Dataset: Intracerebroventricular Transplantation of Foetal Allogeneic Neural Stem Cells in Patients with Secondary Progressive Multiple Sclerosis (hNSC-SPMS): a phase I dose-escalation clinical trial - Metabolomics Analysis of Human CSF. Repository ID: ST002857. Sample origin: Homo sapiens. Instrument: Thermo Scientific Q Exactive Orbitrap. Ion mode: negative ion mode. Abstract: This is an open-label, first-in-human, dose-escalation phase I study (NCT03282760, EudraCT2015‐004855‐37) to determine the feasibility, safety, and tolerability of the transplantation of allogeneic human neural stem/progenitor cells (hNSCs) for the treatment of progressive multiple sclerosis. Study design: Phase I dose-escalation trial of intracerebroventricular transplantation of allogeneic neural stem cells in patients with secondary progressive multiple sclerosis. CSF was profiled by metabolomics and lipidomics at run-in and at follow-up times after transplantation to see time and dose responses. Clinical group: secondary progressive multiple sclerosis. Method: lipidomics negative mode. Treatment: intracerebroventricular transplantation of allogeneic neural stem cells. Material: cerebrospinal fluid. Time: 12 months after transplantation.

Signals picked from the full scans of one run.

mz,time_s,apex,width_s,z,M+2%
169.0973,124,5.6e4,64,-,-
525.0408,124,2.0e4,10,-,-
257.2395,124,1.8e4,19,-,-
174.0012,124,1.5e4,5,-,-
701.3330,124,1.4e4,3,-,-
315.0218,125,4.0e4,6,-,-
165.0658,125,3.0e4,6,-,-
526.2524,125,1.7e4,10,-,-
168.0769,125,1.5e4,4,-,-
432.1235,125,1.4e4,4,-,-
264.1355,125,1.3e4,6,-,-
421.2270,125,5.1e4,4,1,-
388.1555,125,4.0e4,5,-,-
246.1248,125,2.0e4,2,-,-
329.0734,125,1.9e4,6,-,-
266.1513,125,1.5e4,8,-,-
217.0979,126,1.2e4,4,-,-
239.2014,126,1.4e4,3,-,-
180.1135,126,1.4e4,9,-,-
525.0598,126,1.3e4,2,-,-
231.1431,126,1.2e4,4,-,-
177.9673,126,1.1e4,5,-,-
188.0098,126,9.7e3,2,-,-
211.1334,126,1.6e4,10,-,-
174.9538,126,1.5e4,4,-,-
166.0976,127,2.4e4,13,-,-
473.2830,127,2.0e4,2,-,-
267.1353,127,1.6e4,10,-,-
218.0930,127,1.2e4,3,-,-
216.1236,127,1.8e4,39,-,-
196.0973,127,1.7e4,8,-,-
310.1775,127,1.4e4,3,-,-
375.0965,127,1.4e4,2,-,-
144.1019,127,1.3e4,10,-,-
182.1179,127,1.3e4,4,-,-
301.1667,127,1.3e4,6,-,-
311.0630,128,2.6e4,8,-,-
253.1556,128,2.0e4,18,-,-
361.0812,128,1.3e4,3,-,-
293.1796,128,6.4e4,5,-,-
259.1192,128,3.4e4,6,-,-
294.1826,128,2.3e4,4,-,-
308.1621,128,1.6e4,8,-,-
160.0970,128,1.0e4,2,-,-
232.1089,129,1.7e4,8,-,-
168.0656,129,1.5e4,6,-,-
275.1515,129,1.3e4,3,-,-
168.0016,129,1.3e4,7,-,-
327.0942,129,3.1e4,5,-,-
194.1180,129,1.7e4,9,-,-
215.0929,129,1.3e4,5,-,-
156.1020,129,1.2e4,10,-,-
229.1441,129,1.2e4,3,-,-
226.1194,129,1.2e4,4,-,-
202.0289,130,5.6e4,9,-,-
214.1890,130,1.5e4,3,-,-
519.1036,130,1.2e4,4,-,-
177.9674,130,9.8e3,3,-,-
288.1819,130,1.6e4,4,-,-
287.9945,130,1.2e4,4,-,-
192.0772,130,1.1e4,7,-,-
376.9884,130,1.1e4,9,-,-
333.1382,130,3.4e4,8,-,-
215.0093,130,2.9e4,35,-,-
224.1287,130,2.4e4,3,-,-
166.9928,130,1.7e4,8,-,-
365.0315,130,1.7e4,6,-,-
635.0373,131,5.4e4,2,1,-
425.0699,131,4.3e4,10,-,-
332.0530,131,2.5e4,2,-,-
580.3618,131,1.7e4,4,-,-
232.9243,131,1.5e4,6,-,-
567.2960,131,1.3e4,3,-,-
439.0684,131,6.7e4,2,1,60
662.0558,131,3.5e4,3,1,-
407.0865,131,3.5e4,2,-,-
305.2158,131,2.5e4,6,-,-
595.1212,131,2.4e4,4,-,-
152.0085,132,4.0e4,5,-,-
143.1067,132,2.8e4,27,-,-
156.9800,132,1.9e4,9,-,-
377.0390,133,8.3e4,3,-,-
685.1152,133,3.9e4,3,-,-
149.0590,133,3.4e4,9,-,-
143.0702,133,3.2e4,18,-,-
686.1169,133,3.1e4,4,-,-
168.0362,133,1.1e5,6,-,-
222.9330,133,1.0e5,3,-,-
335.5696,133,8.6e4,5,-,-
206.9962,133,8.3e4,4,-,-
499.0720,133,8.0e4,9,1,-
165.2629,133,7.6e4,3,-,-
299.2591,133,5.7e4,21,-,-
527.0200,133,4.2e4,5,-,-
284.9744,133,4.0e4,5,-,-
225.3774,133,3.5e4,6,-,-
594.1230,133,3.5e4,42,-,-
154.0498,133,2.9e4,3,-,-
174.0664,133,2.5e4,8,-,-
148.9573,133,2.1e4,13,-,-
